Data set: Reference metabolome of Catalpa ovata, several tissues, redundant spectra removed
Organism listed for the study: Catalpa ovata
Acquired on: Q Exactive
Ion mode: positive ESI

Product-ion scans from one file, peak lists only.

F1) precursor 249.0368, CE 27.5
61.0861; 72 / 94.9300; 556 / 98.9764; 93 / 119.0190; 173 / 249.0370; 999

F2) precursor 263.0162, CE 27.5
68.9687; 365 / 69.0340; 417 / 85.0290; 337 / 90.8662; 266 / 119.0190; 788 /
131.0192; 416 / 143.0189; 547 / 159.1130; 280 / 161.0295; 999 / 173.0296; 498 /
191.0404; 350 / 263.0160; 762

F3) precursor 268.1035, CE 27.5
136.0616; 999 / 268.1039; 40

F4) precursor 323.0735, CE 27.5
52.3644; 40 / 56.8376; 38 / 57.5896; 45 / 70.2163; 198 / 70.2203; 105 /
73.5833; 50 / 94.9305; 41 / 96.8178; 51 / 98.2137; 49 / 120.7606; 53 /
168.2491; 45 / 278.1827; 46 / 301.4483; 58 / 323.0734; 999

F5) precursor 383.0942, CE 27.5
68.0298; 31 / 72.0271; 31 / 113.0002; 31 / 184.1361; 35 / 383.0946; 999

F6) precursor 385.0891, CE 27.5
66.9866; 52 / 87.8754; 45 / 165.0384; 52 / 243.0208; 47 / 385.0893; 999

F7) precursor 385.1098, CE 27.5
56.9655; 44 / 69.0342; 48 / 79.0548; 46 / 81.0340; 49 / 84.9601; 32 /
85.0290; 42 / 91.0545; 35 / 97.0288; 31 / 98.9757; 58 / 116.9859; 42 /
119.0190; 41 / 123.0441; 34 / 131.0188; 50 / 173.0295; 32 / 211.0447; 39 /
221.0495; 57 / 237.0275; 30 / 385.1099; 999

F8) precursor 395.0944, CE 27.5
163.8899; 5 / 297.3269; 5 / 341.9822; 5 / 395.0946; 999

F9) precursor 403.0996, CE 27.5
201.7973; 10 / 221.8855; 10 / 307.9800; 10 / 348.1748; 10 / 403.0995; 999

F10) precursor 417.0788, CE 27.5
51.2634; 18 / 56.6025; 19 / 67.2160; 19 / 68.8155; 17 / 70.3987; 61 /
70.4026; 47 / 80.1504; 17 / 82.8236; 20 / 83.7970; 17 / 98.2144; 24 /
98.5878; 18 / 144.4781; 26 / 417.0779; 999

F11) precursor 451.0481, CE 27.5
65.9248; 5 / 79.0545; 5 / 85.0289; 11 / 104.1074; 7 / 119.0185; 5 /
157.0345; 6 / 161.0296; 5 / 173.0291; 9 / 184.0642; 17 / 185.0291; 5 /
221.0502; 6 / 245.0067; 6 / 321.1021; 5 / 354.9110; 6 / 391.0266; 11 /
433.0376; 7 / 451.0483; 999

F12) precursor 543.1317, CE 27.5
69.6328; 23 / 381.0788; 158 / 543.1315; 999

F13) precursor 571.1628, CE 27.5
571.1628; 999

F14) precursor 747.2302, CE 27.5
368.3459; 5 / 512.6172; 5 / 687.2051; 6 / 747.2307; 999

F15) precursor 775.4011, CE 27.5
67.0548; 13 / 79.0549; 8 / 81.0707; 5 / 93.0703; 8 / 105.0701; 7 /
107.0860; 6 / 109.1016; 7 / 133.1013; 5 / 481.1881; 12 / 551.2581; 9 /
775.4014; 999

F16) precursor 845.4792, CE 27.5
67.0549; 13 / 79.0547; 12 / 81.0342; 13 / 81.0705; 10 / 91.0545; 13 /
93.0705; 11 / 101.0867; 7 / 184.0742; 12 / 551.2601; 18 / 845.4799; 999

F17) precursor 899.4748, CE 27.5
168.9050; 38 / 223.2113; 40 / 625.2773; 38 / 814.6555; 42 / 899.4756; 999
